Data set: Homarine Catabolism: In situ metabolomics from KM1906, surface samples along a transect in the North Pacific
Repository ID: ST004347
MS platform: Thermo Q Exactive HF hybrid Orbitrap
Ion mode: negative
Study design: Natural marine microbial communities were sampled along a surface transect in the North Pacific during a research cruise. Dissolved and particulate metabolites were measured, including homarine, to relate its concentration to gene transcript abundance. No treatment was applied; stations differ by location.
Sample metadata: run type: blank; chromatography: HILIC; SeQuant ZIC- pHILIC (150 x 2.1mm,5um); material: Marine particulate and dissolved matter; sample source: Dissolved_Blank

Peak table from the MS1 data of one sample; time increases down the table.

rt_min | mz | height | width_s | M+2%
3.99 | 110.975 | 6.8e4 | 7 | -
3.99 | 143.071 | 6.4e4 | 8 | -
4.01 | 174.954 | 1.3e5 | 40 | -
4.01 | 292.892 | 7.1e4 | 26 | -
4.01 | 157.086 | 4.3e4 | 8 | -
4.02 | 87.008 | 4.8e4 | 6 | -
4.02 | 123.969 | 4.0e4 | 7 | -
4.04 | 134.972 | 4.4e4 | 13 | -
4.05 | 206.046 | 6.6e4 | 28 | -
4.05 | 146.965 | 5.2e4 | 8 | -
4.07 | 61.001 | 2.7e5 | 13 | -
4.07 | 92.024 | 1.7e5 | 6 | -
4.07 | 134.035 | 7.6e4 | 7 | -
4.10 | 212.018 | 1.8e5 | 42 | -
4.10 | 93.019 | 1.4e5 | 5 | -
4.10 | 160.040 | 1.2e5 | 21 | -
4.10 | 182.964 | 7.0e4 | 14 | -
4.10 | 91.980 | 5.9e4 | 15 | -
4.11 | 227.084 | 1.2e5 | 30 | -
4.11 | 206.163 | 8.9e4 | 15 | -
4.11 | 135.035 | 8.6e4 | 34 | -
4.13 | 61.018 | 3.1e5 | 37 | -
4.13 | 212.235 | 3.0e5 | 5 | -
4.13 | 473.283 | 1.0e5 | 108 | -
4.13 | 189.030 | 1.0e5 | 21 | -
4.13 | 157.012 | 9.7e4 | 80 | -
4.14 | 112.998 | 8.5e4 | 21 | -
4.16 | 206.046 | 7.5e4 | 6 | -
4.17 | 82.960 | 6.2e4 | 10 | -
4.17 | 123.969 | 5.6e4 | 7 | -
4.19 | 96.008 | 5.7e4 | 10 | -
4.20 | 168.050 | 6.2e4 | 5 | -
4.20 | 180.030 | 5.7e4 | 9 | -
4.22 | 123.027 | 1.4e5 | 35 | -
4.22 | 96.984 | 1.4e5 | 35 | -
4.22 | 117.928 | 7.0e4 | 118 | -
4.22 | 109.941 | 6.6e4 | 15 | -
4.23 | 192.030 | 8.3e4 | 31 | -
4.23 | 215.082 | 7.1e4 | 12 | -
4.26 | 65.997 | 1.1e5 | 7 | -
4.26 | 292.892 | 6.3e4 | 15 | -
4.28 | 122.967 | 1.0e5 | 65 | -
4.28 | 258.922 | 8.9e4 | 67 | -
4.28 | 215.083 | 7.7e4 | 5 | -
4.29 | 145.051 | 2.4e5 | 14 | -
4.29 | 136.051 | 2.1e5 | 5 | -
4.29 | 92.024 | 2.0e5 | 8 | -
4.29 | 120.056 | 2.0e5 | 12 | -
4.29 | 148.051 | 1.9e5 | 5 | -
4.29 | 68.013 | 1.7e5 | 8 | -
4.29 | 111.055 | 1.6e5 | 5 | -
4.29 | 110.035 | 1.1e5 | 16 | -
4.29 | 150.067 | 1.0e5 | 16 | -
4.31 | 115.039 | 2.7e5 | 47 | -
4.31 | 124.059 | 6.0e4 | 6 | -
4.32 | 133.040 | 9.6e4 | 7 | -
4.32 | 105.045 | 9.2e4 | 16 | -
4.32 | 146.965 | 5.7e4 | 8 | -
4.34 | 61.998 | 3.1e5 | 121 | -
4.34 | 194.906 | 2.7e5 | 161 | -
4.34 | 137.035 | 2.0e5 | 39 | -
4.37 | 212.132 | 1.9e5 | 46 | -
4.37 | 293.176 | 1.2e5 | 9 | -
4.37 | 130.040 | 9.9e4 | 9 | -
4.37 | 313.932 | 7.5e4 | 20 | -
4.37 | 78.966 | 6.5e4 | 40 | -
4.39 | 212.236 | 2.6e5 | 8 | -
4.39 | 235.122 | 1.9e5 | 138 | -
4.39 | 261.097 | 1.8e5 | 18 | -
4.39 | 206.046 | 7.1e4 | 11 | -
4.40 | 82.040 | 2.5e5 | 4 | -
4.40 | 82.029 | 1.7e5 | 4 | -
4.40 | 123.056 | 1.7e5 | 12 | -
4.40 | 86.024 | 1.6e5 | 8 | -
4.40 | 97.040 | 7.7e4 | 9 | -
4.40 | 95.975 | 6.7e4 | 66 | -
4.40 | 103.039 | 5.8e4 | 10 | -
4.42 | 187.051 | 6.9e4 | 8 | -
4.42 | 143.071 | 5.8e4 | 13 | -
4.43 | 96.959 | 9.0e4 | 25 | -
4.43 | 63.961 | 6.9e4 | 39 | -
4.43 | 124.056 | 4.4e4 | 12 | -
4.45 | 180.030 | 7.5e4 | 30 | -
4.46 | 77.968 | 6.9e4 | 36 | -
4.48 | 227.082 | 9.7e4 | 8 | -
4.48 | 101.023 | 6.7e4 | 29 | -
4.48 | 109.941 | 5.1e4 | 17 | -
4.49 | 227.202 | 8.7e4 | 43 | -
4.51 | 194.076 | 1.1e5 | 43 | -
4.51 | 215.083 | 7.3e4 | 6 | -
4.51 | 228.932 | 6.7e4 | 41 | -
4.52 | 212.240 | 1.0e5 | 8 | -
4.52 | 95.975 | 7.0e4 | 6 | -
4.54 | 188.986 | 1.5e5 | 26 | -
4.54 | 166.957 | 6.8e4 | 29 | -
4.56 | 87.008 | 8.4e4 | 18 | -
4.59 | 132.056 | 3.1e5 | 6 | -
4.59 | 120.056 | 1.2e5 | 8 | -
4.59 | 139.998 | 1.1e5 | 25 | -
4.59 | 227.078 | 1.1e5 | 19 | -
